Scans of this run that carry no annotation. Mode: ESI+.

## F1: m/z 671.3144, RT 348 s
(173.010, 50.5%)
(430.234, 51.5%)
(480.158, 50.5%)
(488.194, 50.5%)
(490.259, 56.6%)
(510.298, 77.8%)
(533.212, 71.7%)
(550.259, 53.5%)
(593.282, 100.0%)
(625.310, 65.7%)

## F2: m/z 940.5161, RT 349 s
(493.298, 87.4%)
(513.301, 59.8%)
(825.435, 73.3%)
(832.491, 58.3%)
(846.502, 75.6%)
(848.498, 56.7%)
(878.461, 100.0%)
(879.468, 59.1%)
(896.466, 71.7%)
(897.490, 92.1%)

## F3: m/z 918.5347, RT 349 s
(156.106, 22.1%)
(273.111, 21.3%)
(357.177, 28.5%)
(513.295, 56.1%)
(678.883, 21.3%)
(789.997, 39.9%)
(841.444, 31.6%)
(914.489, 23.7%)
(915.483, 31.2%)
(918.530, 100.0%)

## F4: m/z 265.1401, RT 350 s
(131.000, 4.5%)
(147.029, 4.8%)
(156.035, 14.2%)
(193.113, 2.8%)
(203.019, 2.7%)
(215.021, 2.6%)
(256.133, 2.7%)
(263.123, 3.7%)
(263.238, 2.1%)
(265.137, 100.0%)

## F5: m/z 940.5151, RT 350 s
(493.294, 8.7%)
(495.304, 8.8%)
(644.322, 9.0%)
(833.496, 8.8%)
(846.498, 11.6%)
(847.492, 11.2%)
(878.466, 9.0%)
(895.462, 10.7%)
(896.488, 12.7%)
(940.503, 100.0%)

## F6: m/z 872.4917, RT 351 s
(256.092, 17.6%)
(270.203, 21.0%)
(397.304, 18.7%)
(398.316, 28.8%)
(445.262, 18.9%)
(513.302, 17.8%)
(849.463, 18.1%)
(870.474, 19.3%)
(870.544, 25.1%)
(872.485, 100.0%)

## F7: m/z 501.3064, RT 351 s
(121.098, 6.7%)
(156.034, 6.5%)
(226.944, 6.5%)
(257.167, 6.7%)
(392.870, 7.0%)
(403.142, 6.2%)
(415.119, 8.5%)
(451.203, 6.4%)
(497.797, 6.6%)
(501.301, 100.0%)

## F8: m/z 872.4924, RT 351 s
(128.105, 10.7%)
(156.100, 13.8%)
(211.140, 8.9%)
(243.160, 9.4%)
(397.303, 30.7%)
(476.183, 9.9%)
(603.283, 9.7%)
(849.465, 11.9%)
(870.552, 15.0%)
(872.482, 100.0%)

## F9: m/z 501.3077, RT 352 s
(102.092, 4.4%)
(109.098, 4.1%)
(329.284, 4.7%)
(386.245, 4.5%)
(413.871, 4.0%)
(423.799, 4.8%)
(433.220, 4.0%)
(486.199, 4.1%)
(499.325, 7.9%)
(501.302, 100.0%)

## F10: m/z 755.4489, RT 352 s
(116.071, 25.0%)
(182.060, 22.1%)
(243.165, 40.6%)
(331.146, 17.5%)
(359.142, 19.7%)
(486.239, 40.0%)
(487.245, 22.1%)
(510.286, 17.9%)
(511.305, 16.9%)
(755.439, 100.0%)

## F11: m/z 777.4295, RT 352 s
(464.231, 13.9%)
(487.767, 12.1%)
(508.220, 30.3%)
(509.225, 19.4%)
(510.219, 10.7%)
(513.305, 12.7%)
(527.816, 10.5%)
(664.327, 12.3%)
(704.167, 10.9%)
(777.419, 100.0%)

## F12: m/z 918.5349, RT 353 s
(135.082, 8.1%)
(150.092, 19.6%)
(156.102, 23.2%)
(243.164, 18.4%)
(244.132, 9.8%)
(287.139, 7.6%)
(356.171, 15.1%)
(372.194, 24.0%)
(513.308, 13.4%)
(918.526, 100.0%)

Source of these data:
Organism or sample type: Cyanobacteria
Mass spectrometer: maXis
Preparation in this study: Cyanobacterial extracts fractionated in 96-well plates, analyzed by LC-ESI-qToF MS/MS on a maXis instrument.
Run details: method: LC-ESI-qToF MS/MS, maXis
Study: Cyanobacteria
Accession: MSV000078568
